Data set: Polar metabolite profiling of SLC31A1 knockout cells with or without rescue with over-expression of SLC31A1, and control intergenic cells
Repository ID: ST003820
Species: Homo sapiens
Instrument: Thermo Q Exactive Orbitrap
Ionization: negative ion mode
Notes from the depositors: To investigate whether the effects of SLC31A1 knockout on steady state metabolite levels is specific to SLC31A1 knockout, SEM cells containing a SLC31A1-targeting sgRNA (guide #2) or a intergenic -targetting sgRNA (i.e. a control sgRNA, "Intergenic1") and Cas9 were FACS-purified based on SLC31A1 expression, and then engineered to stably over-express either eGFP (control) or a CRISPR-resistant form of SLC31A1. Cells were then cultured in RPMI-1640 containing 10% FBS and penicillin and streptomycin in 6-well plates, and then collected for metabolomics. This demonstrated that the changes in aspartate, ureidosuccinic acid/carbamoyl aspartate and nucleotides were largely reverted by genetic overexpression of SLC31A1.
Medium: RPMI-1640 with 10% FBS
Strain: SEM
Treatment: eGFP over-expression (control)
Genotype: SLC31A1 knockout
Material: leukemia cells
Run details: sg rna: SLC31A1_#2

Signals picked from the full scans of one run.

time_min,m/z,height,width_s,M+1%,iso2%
10.72,345.897,3.4e5,5,-,-
10.75,394.032,1.7e6,10,-,-
10.75,103.004,1.4e6,13,-,-
10.75,423.984,1.1e6,6,18,-
10.75,322.045,4.5e5,8,-,-
10.75,369.031,3.6e5,9,-,-
10.76,376.021,2.9e6,10,-,-
10.76,572.977,4.4e5,24,24,-
10.77,365.017,1.5e6,26,-,-
10.77,259.022,1.2e6,12,13,-
10.77,419.928,9.9e5,19,-,-
10.77,100.934,7.8e5,38,-,-
10.77,492.943,4.5e5,13,-,-
10.80,142.944,1.9e6,34,-,-
10.80,194.947,9.8e5,11,-,-
10.80,216.928,5.6e5,11,-,-
10.80,274.935,4.7e5,23,-,-
10.80,314.906,4.0e5,8,-,-
10.80,274.981,3.4e5,8,-,-
10.80,143.944,3.3e5,18,-,-
10.83,333.060,2.9e6,11,9,-
10.83,78.959,2.5e6,21,-,-
10.83,316.937,9.5e5,16,-,-
10.83,107.024,9.2e5,21,-,-
10.83,176.936,8.8e5,11,-,-
10.83,203.001,8.3e5,21,-,-
10.83,282.967,8.2e5,12,-,-
10.83,133.008,5.8e5,6,-,-
10.83,105.016,5.6e5,14,-,-
10.83,415.970,4.5e5,10,-,-
10.83,131.015,4.0e5,6,-,-
10.83,175.025,3.5e5,13,-,-
10.85,178.884,1.2e6,16,-,-
10.85,363.033,7.1e5,10,-,-
10.85,127.004,6.2e5,10,-,-
10.85,296.963,3.5e5,13,-,-
10.85,236.041,3.2e5,14,-,-
10.85,86.025,3.0e5,8,-,-
10.88,219.032,2.2e6,14,-,-
10.88,355.016,1.2e6,13,-,-
